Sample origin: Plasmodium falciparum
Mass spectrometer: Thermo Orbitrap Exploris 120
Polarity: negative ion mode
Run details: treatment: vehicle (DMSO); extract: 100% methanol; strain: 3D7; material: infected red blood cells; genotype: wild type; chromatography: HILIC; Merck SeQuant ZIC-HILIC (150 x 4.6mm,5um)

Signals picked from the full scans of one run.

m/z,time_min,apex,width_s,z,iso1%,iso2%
166.054,0.10,8.9e5,5,-,-,-
166.054,0.21,1.0e6,5,-,-,-
166.054,0.26,9.3e5,10,-,-,-
166.054,0.53,1.0e6,10,-,-,-
166.054,0.76,9.7e5,5,-,-,-
166.054,0.87,1.0e6,11,-,-,-
166.054,0.99,1.1e6,5,-,-,-
166.054,1.08,1.1e6,5,-,-,-
166.054,1.16,1.0e6,7,-,-,-
166.054,1.38,1.1e6,11,-,-,-
166.054,1.48,1.1e6,4,-,-,-
166.054,1.75,1.1e6,17,-,-,-
166.054,1.98,1.2e6,13,-,-,-
166.054,2.09,1.2e6,7,-,-,-
166.054,2.16,1.1e6,5,-,-,-
85.949,2.26,7.5e5,4,-,-,-
767.487,2.30,2.2e6,11,1,51,-
793.503,2.30,1.6e6,11,1,56,-
769.503,2.32,7.0e6,11,1,50,-
795.519,2.32,5.8e6,12,1,46,-
797.535,2.32,2.9e6,11,1,49,26
743.488,2.32,2.6e6,11,1,45,-
761.535,2.32,1.3e6,12,1,46,12
733.503,2.32,9.6e5,12,1,48,14
747.518,2.33,3.3e7,12,1,44,11
773.534,2.33,2.2e7,11,1,46,-
771.519,2.33,1.2e7,11,1,48,-
745.503,2.33,1.1e7,11,1,43,-
83.058,2.33,1.6e6,12,-,-,-
821.535,2.33,1.3e6,11,1,54,-
465.304,2.33,1.1e6,12,1,30,6
823.550,2.33,1.1e6,11,1,56,14
719.487,2.33,1.1e6,12,1,39,14
85.949,2.33,1.0e6,8,-,-,-
883.535,2.35,1.3e6,12,1,57,-
759.519,2.35,1.0e6,11,-,-,-
473.283,2.35,9.4e5,12,1,28,-
83.170,2.35,7.0e5,12,-,-,-
775.550,2.36,7.2e6,27,1,46,13
441.203,2.36,1.0e6,12,1,21,-
833.519,2.36,9.8e5,13,-,-,-
514.333,2.36,7.3e5,13,1,12,-
857.519,2.36,7.1e5,12,1,49,-
810.529,2.38,1.2e7,17,1,46,13
786.530,2.38,6.0e6,20,1,46,-
834.529,2.38,5.9e6,14,-,-,-
835.534,2.38,5.3e6,21,1,65,29
808.514,2.38,2.8e6,14,1,51,-
861.550,2.38,2.7e6,28,1,48,-
784.514,2.38,2.4e6,14,1,41,-
885.550,2.38,1.7e6,26,1,52,29
859.535,2.38,1.1e6,14,-,-,-
782.498,2.38,1.0e6,14,1,43,-
911.566,2.38,7.5e5,23,1,49,21
863.566,2.39,2.9e6,45,-,-,-
760.514,2.39,2.6e6,22,1,41,6
758.498,2.39,7.6e5,18,1,29,-
838.561,2.42,8.5e5,25,1,44,15
788.545,2.44,4.6e6,45,1,44,12
339.200,2.44,2.8e6,25,-,-,-
791.537,2.44,7.8e5,24,-,-,-
325.184,2.45,4.1e6,27,1,20,6
673.482,2.45,1.0e6,60,-,-,-
864.570,2.47,1.4e6,47,-,-,-
777.521,2.47,1.2e6,18,1,47,-
511.304,2.50,1.1e6,33,-,-,-
311.169,2.51,4.7e6,26,1,17,4
297.153,2.51,1.6e6,26,1,16,-
763.506,2.51,1.6e6,22,-,-,-
265.148,2.51,1.0e6,25,-,-,-
738.509,2.65,2.6e6,56,-,-,-
765.528,2.65,1.2e6,54,-,-,-
483.273,2.65,7.2e5,30,1,23,-
842.556,2.67,1.4e6,42,1,51,-
279.233,2.68,3.1e6,45,1,17,5
712.493,2.68,1.3e6,54,-,-,-
762.508,2.68,7.8e5,48,-,-,-
253.217,2.68,7.6e5,35,1,21,-
661.506,2.68,7.1e5,45,1,52,-
536.505,2.70,1.9e6,51,-,-,-
844.572,2.70,1.5e6,49,-,-,-
792.537,2.70,1.1e6,44,-,-,-
741.528,2.70,7.9e5,76,-,-,-
239.129,2.71,1.2e6,21,1,15,-
293.176,2.76,2.6e7,22,1,18,1
303.233,2.76,1.2e6,43,-,-,-
309.171,2.76,1.1e6,24,1,25,-
221.155,2.76,1.0e6,23,1,15,-
112.986,2.76,1.0e6,58,-,-,-
311.296,2.76,8.2e5,32,-,-,-
537.508,2.76,8.0e5,51,1,13,-
255.233,2.77,3.8e7,33,1,16,-
283.264,2.77,2.7e7,35,1,20,-
281.249,2.77,1.9e7,43,1,18,2
818.556,2.77,3.6e6,51,1,47,-
199.170,2.77,2.5e6,23,1,14,-
236.105,2.77,1.9e6,21,-,-,-
736.493,2.77,1.3e6,48,-,-,-
868.572,2.77,1.0e6,41,-,-,-
269.249,2.79,8.4e5,39,-,-,-
638.509,2.79,7.6e5,51,-,-,-
739.513,2.80,9.9e5,44,-,-,-
229.181,2.83,9.4e6,20,1,13,1
764.525,2.89,2.3e6,57,-,-,-
157.123,2.89,1.7e6,4,-,-,-
847.591,2.89,1.2e6,50,-,-,-
171.139,2.89,1.0e6,21,1,11,-
301.217,2.92,8.8e5,40,1,24,-
637.505,2.95,1.7e6,50,-,-,-
663.521,2.95,1.5e6,48,-,-,-
157.123,2.98,6.5e6,17,1,9,-
846.587,3.01,2.5e6,88,-,-,-
763.561,3.01,1.5e6,48,-,-,-
820.571,3.03,1.5e7,80,1,47,13
742.540,3.03,2.3e6,160,-,-,-
740.524,3.03,1.7e6,56,-,-,-
794.556,3.04,3.4e6,86,1,47,-
717.527,3.06,3.3e6,158,-,-,-
764.563,3.06,7.9e5,48,-,-,-
714.508,3.07,2.8e6,74,1,47,-
766.541,3.07,1.8e6,135,1,48,-
644.599,3.09,9.3e5,130,1,48,-
716.524,3.11,7.1e6,163,-,-,-
750.545,3.12,8.7e5,152,-,-,-
718.530,3.14,7.9e5,150,1,20,-
143.108,3.20,2.0e6,9,1,8,-
242.176,3.29,3.5e6,7,1,11,-
208.061,3.29,1.2e6,9,1,11,-
713.474,3.33,1.8e6,13,1,39,30
129.092,3.35,1.3e6,5,-,-,-
739.496,3.36,2.0e6,9,1,50,-
678.501,3.36,1.4e6,9,1,20,-
313.119,3.36,1.3e6,6,1,15,-
171.103,3.36,7.3e5,6,-,-,-
451.329,3.38,3.9e7,6,1,26,3
487.306,3.38,1.7e7,6,1,25,29
513.330,3.38,1.3e7,6,-,-,-
729.521,3.38,3.1e6,6,1,41,7
115.076,3.38,3.0e6,5,1,6,-
743.540,3.38,2.3e6,18,1,26,-
237.124,3.38,2.1e6,5,1,12,-
178.051,3.38,1.1e6,5,-,-,-
238.072,3.38,1.0e6,5,1,13,-
298.190,3.38,1.0e6,3,-,-,-
757.552,3.38,9.1e5,6,1,38,-
371.219,3.39,4.8e7,5,1,20,2
514.324,3.39,9.7e6,6,1,26,4
528.268,3.39,6.8e6,4,1,23,-
634.321,3.39,6.1e6,5,1,29,5
185.106,3.39,3.1e6,4,2,22,-
597.387,3.39,2.8e6,4,1,27,-
474.236,3.39,1.4e6,4,-,-,-
391.151,3.39,1.1e6,4,-,-,-
241.144,3.39,9.7e5,4,-,-,-
431.251,3.39,9.2e5,4,1,19,-
391.208,3.39,7.8e5,4,-,-,-
225.161,3.42,9.6e6,15,1,12,-
487.306,3.76,1.8e6,4,1,25,28
451.329,3.76,1.3e6,4,1,25,-
514.324,3.76,9.5e5,4,1,22,-
75.009,3.94,7.8e5,4,-,-,-
75.009,4.03,2.9e6,6,-,-,-
75.009,4.09,4.1e6,4,-,-,-
75.009,4.19,6.1e6,6,-,-,-
75.009,4.29,7.6e6,8,-,-,-
94.981,4.38,7.6e5,100,-,-,-
646.615,4.43,3.8e6,98,-,-,-
75.009,4.44,1.3e7,4,-,-,-
75.009,4.47,1.6e7,6,-,-,-
647.618,4.54,1.7e6,98,-,-,-
75.009,4.57,1.7e7,6,-,-,-
648.631,4.58,1.3e6,86,-,-,-
75.009,4.63,1.6e7,5,-,-,-
75.009,4.69,2.1e7,5,-,-,-
665.537,4.70,8.2e5,103,-,-,-
75.009,4.72,2.1e7,3,-,-,-
985.748,4.72,7.3e5,92,-,-,-
75.009,4.75,2.2e7,3,-,-,-
1011.763,4.75,7.2e5,92,-,-,-
745.559,4.81,1.7e6,142,-,-,-
75.009,4.84,2.6e7,6,-,-,-
744.555,4.89,3.7e6,143,-,-,-
75.009,5.08,2.9e7,4,-,-,-
75.009,5.13,2.9e7,3,-,-,-
75.009,5.15,2.9e7,4,1,2,1
75.009,5.30,3.0e7,11,-,-,-
75.009,5.34,3.0e7,6,-,-,-
75.009,5.45,2.8e7,8,-,-,-
75.009,5.53,2.7e7,4,-,-,-
75.009,5.57,2.7e7,6,-,-,-
91.022,5.57,1.5e6,389,-,-,-
292.203,5.65,1.0e6,77,-,-,-
75.009,5.75,2.2e7,6,-,-,-
227.202,5.80,2.9e6,69,-,-,-
75.009,5.83,1.9e7,13,-,-,-
293.176,5.89,1.3e7,68,-,-,-
277.184,5.89,1.1e7,85,1,14,4
291.200,5.89,7.2e6,85,-,-,-
305.216,5.89,3.1e6,78,-,-,-
236.105,5.89,8.4e5,56,1,13,-
294.179,5.94,2.3e6,71,-,-,-
238.108,5.94,1.0e6,48,-,-,-
399.250,6.01,1.8e6,47,-,-,-
179.989,6.03,1.8e6,36,1,4,-
811.533,6.04,1.6e6,60,1,32,-
835.534,6.04,1.5e6,60,-,-,-
761.517,6.04,7.2e5,40,1,27,-
182.989,6.07,3.1e6,40,1,3,-
788.545,6.09,7.5e6,41,1,44,11
810.530,6.09,3.4e6,62,-,-,-
786.530,6.09,2.8e6,46,1,47,-
822.586,6.09,1.3e6,20,1,51,15
861.550,6.09,9.6e5,58,1,49,-
836.543,6.09,9.6e5,66,1,51,-
818.556,6.09,7.3e5,25,1,55,-
848.603,6.10,4.2e6,22,1,52,17
112.986,6.10,3.3e6,36,-,-,-
863.566,6.10,3.0e6,64,1,52,-
794.556,6.10,2.0e6,20,1,43,-
114.936,6.10,1.8e6,41,-,-,-
834.530,6.10,1.1e6,63,-,-,-
673.482,6.10,8.1e5,21,1,44,-
763.561,6.12,6.3e6,13,1,44,11
873.671,6.12,4.9e6,15,1,54,-
847.655,6.12,1.8e6,14,1,55,18
875.686,6.13,4.1e6,13,1,51,16
760.514,6.13,1.6e6,38,-,-,-
791.592,6.13,7.6e5,13,1,53,-
248.080,6.15,2.2e6,6,2,32,-
701.513,6.15,1.1e6,17,-,-,-
116.934,6.15,8.3e5,40,-,-,-
729.521,6.16,1.4e7,9,1,42,8
743.537,6.16,9.2e6,10,1,37,8
757.552,6.16,3.6e6,9,1,47,10
399.188,6.16,1.1e6,6,1,20,-
451.329,6.18,1.8e8,5,1,26,3
513.329,6.18,5.7e7,5,1,22,3
385.234,6.18,5.6e7,5,1,20,2
181.992,6.18,2.1e7,4,1,6,4
192.083,6.18,1.2e7,4,-,-,-
634.328,6.18,9.2e6,4,1,39,3
487.306,6.18,9.2e6,8,1,23,33
371.157,6.18,3.8e6,5,1,14,11
75.278,6.18,3.2e6,3,-,-,-
199.090,6.18,2.7e6,5,2,17,-
837.571,6.18,2.0e6,4,-,-,-
192.584,6.18,1.4e6,4,-,-,-
171.066,6.18,1.0e6,4,-,-,-
193.080,6.18,9.2e5,4,-,-,-
623.349,6.18,8.9e5,4,-,-,-
689.461,6.18,8.5e5,4,-,-,-
241.072,6.18,8.4e5,5,-,-,-
227.092,6.18,8.0e5,5,-,-,-
494.335,6.18,7.9e5,4,-,-,-
154.087,6.18,7.9e5,4,-,-,-
584.357,6.18,7.8e5,5,-,-,-
677.497,6.19,9.5e7,4,1,42,9
225.161,6.19,8.7e7,4,1,13,1
739.498,6.19,5.0e7,5,1,40,10
178.067,6.19,2.2e7,3,-,-,-
185.075,6.19,1.7e7,4,2,17,-
75.009,6.19,1.2e7,4,-,-,-
237.124,6.19,8.5e6,5,1,12,-
391.285,6.19,6.3e6,5,1,25,-
611.403,6.19,4.8e6,5,1,34,-
599.320,6.19,3.7e6,4,1,33,-
357.141,6.19,3.4e6,5,1,13,-
522.284,6.19,3.4e6,5,1,23,-
524.300,6.19,3.1e6,5,1,25,-
517.319,6.19,3.0e6,4,-,-,-
753.514,6.19,2.6e6,4,1,32,-
82.167,6.19,2.4e6,4,-,-,-
527.345,6.19,2.4e6,4,-,-,-
242.176,6.19,2.2e6,5,-,-,-
115.076,6.19,2.1e6,4,-,-,-
524.327,6.19,1.9e6,4,-,-,-
186.073,6.19,1.8e6,4,-,-,-
313.119,6.19,1.8e6,3,-,-,-
75.390,6.19,1.8e6,4,-,-,-
179.065,6.19,1.7e6,4,-,-,-
452.278,6.19,1.4e6,4,-,-,-
615.239,6.19,1.3e6,5,1,32,66
411.243,6.19,1.3e6,3,-,-,-
667.423,6.19,1.3e6,4,2,72,-
597.305,6.19,9.7e5,4,-,-,-
531.335,6.19,9.1e5,3,-,-,-
556.325,6.19,9.1e5,5,-,-,-
214.145,6.19,8.8e5,4,-,-,-
82.279,6.19,8.4e5,4,-,-,-
480.310,6.19,8.3e5,5,-,-,-
478.294,6.19,8.2e5,5,-,-,-
571.289,6.19,7.5e5,4,-,-,-
903.666,6.19,7.0e5,5,1,61,-
353.049,6.21,2.0e7,4,1,19,-
474.236,6.21,1.0e7,4,1,20,-
805.386,6.21,7.6e6,4,1,43,15
121.029,6.21,2.5e6,4,-,-,-
201.124,6.21,2.1e6,3,-,-,-
1031.554,6.21,1.4e6,4,1,60,-
101.061,6.21,1.3e6,4,-,-,-
371.059,6.21,8.5e5,4,-,-,-
528.268,6.22,1.1e7,4,1,23,-
138.056,6.22,3.8e6,4,1,7,-
577.328,6.22,1.9e6,4,1,21,-
597.387,6.22,1.7e6,4,1,32,-
297.066,6.22,8.2e5,5,-,-,-
187.109,6.22,8.1e5,14,-,-,-
514.324,6.24,6.6e6,108,1,25,5
713.474,6.24,8.8e5,32,-,-,-
586.328,6.34,1.1e6,15,1,32,4
75.009,6.50,6.5e6,17,-,-,-
94.981,6.51,1.1e6,22,-,-,-
308.125,6.51,7.9e5,19,-,-,-
267.146,6.51,7.2e5,17,1,14,-
217.119,6.60,1.0e6,26,1,8,-
94.981,6.66,1.1e6,15,-,-,-
186.056,6.68,1.0e6,13,-,-,-
569.265,6.89,7.4e5,53,1,30,5
200.002,7.07,7.6e5,16,-,-,-
166.054,7.14,1.4e6,82,-,-,-
371.219,7.30,3.2e6,28,1,18,-
94.981,7.36,1.2e6,38,-,-,-
563.312,7.44,8.9e5,15,1,28,-
94.981,7.50,1.2e6,6,-,-,-
916.599,7.53,1.3e6,50,-,-,-
609.318,7.53,7.9e5,51,-,-,-
94.981,7.67,1.2e6,56,-,-,-
89.024,7.74,3.3e6,19,-,-,-
415.183,7.74,2.3e6,17,1,20,3
128.035,7.74,1.6e6,10,-,-,-
653.282,7.77,2.5e6,17,1,29,5
76.604,7.77,7.1e5,9,-,-,-
89.024,7.80,1.1e7,3,-,-,-
915.596,7.82,2.6e6,49,-,-,-
164.072,7.85,1.4e6,12,1,8,-
623.333,7.85,7.6e5,78,1,29,8
89.024,7.87,1.9e7,5,-,-,-
89.024,7.88,2.1e7,5,-,-,-
89.024,7.90,2.3e7,4,-,-,-
76.604,7.93,7.8e5,15,-,-,-
89.024,7.96,2.6e7,8,1,3,-
239.087,7.96,2.6e6,24,-,-,-
535.290,7.96,1.3e6,16,-,-,-
89.024,7.99,2.6e7,5,1,3,-
485.192,8.02,1.0e6,17,1,22,5
135.031,8.03,1.4e6,8,1,5,-
89.024,8.11,1.7e7,6,-,-,-
128.035,8.14,1.1e7,5,1,5,1
130.087,8.14,8.8e5,4,-,-,-
237.101,8.17,1.1e6,5,-,-,-
713.289,8.23,1.4e6,29,-,-,-
237.091,8.26,2.2e8,23,1,9,4
475.190,8.26,3.4e7,27,1,18,8
691.434,8.26,1.0e6,69,-,-,-
951.388,8.26,9.7e5,29,1,41,23
238.092,8.26,8.6e5,25,-,-,-
76.604,8.26,8.2e5,14,-,-,-
130.087,8.27,4.2e6,8,1,7,-
237.099,8.29,1.6e6,20,-,-,-
689.428,8.31,1.8e7,71,1,36,-
237.084,8.31,1.6e6,19,-,-,-
237.085,8.32,1.1e6,11,-,-,-
238.089,8.34,7.6e5,23,-,-,-
130.087,8.35,3.5e6,8,-,-,-
76.604,8.35,8.3e5,10,-,-,-
497.229,8.40,7.8e5,16,-,-,-
259.130,8.43,7.8e5,17,-,-,-
76.604,8.47,7.6e5,10,-,-,-
94.981,8.52,1.5e6,11,-,-,-
497.172,8.52,8.7e5,14,1,19,9
146.046,8.53,2.0e6,16,-,-,-
448.179,8.53,1.4e6,13,1,16,-
620.272,8.55,1.9e6,9,1,27,4
382.173,8.61,4.0e6,13,1,16,-
130.087,8.64,3.6e6,13,1,6,-
488.309,8.66,8.3e5,25,-,-,-
569.265,8.69,2.2e6,5,1,30,6
116.929,8.69,1.2e6,4,-,-,-
487.306,8.70,3.2e6,25,-,-,-
166.054,8.75,1.7e6,14,-,-,-
91.022,8.75,1.6e6,72,-,-,-
291.200,8.76,1.1e6,38,-,-,-
757.552,8.76,1.0e6,26,-,-,-
729.521,8.78,3.8e6,26,1,43,-
743.537,8.78,2.4e6,27,1,42,8
489.303,8.78,1.0e6,25,-,-,-
89.024,8.79,2.4e6,10,-,-,-
171.066,8.82,1.8e6,17,1,9,-
166.054,8.84,1.8e6,9,-,-,-
185.093,8.91,1.6e6,8,1,8,-
94.981,8.93,1.6e6,30,-,-,-
166.054,8.95,1.7e6,5,-,-,-
332.146,8.95,1.6e6,18,1,13,-
185.093,8.96,1.6e6,8,1,8,-
215.104,9.05,1.1e6,20,-,-,-
203.082,9.07,1.1e6,19,1,10,-
448.230,9.08,7.3e5,27,1,22,-
740.493,9.10,5.3e6,28,-,-,-
91.022,9.10,1.2e6,4,-,-,-
89.024,9.17,2.1e6,10,-,-,-
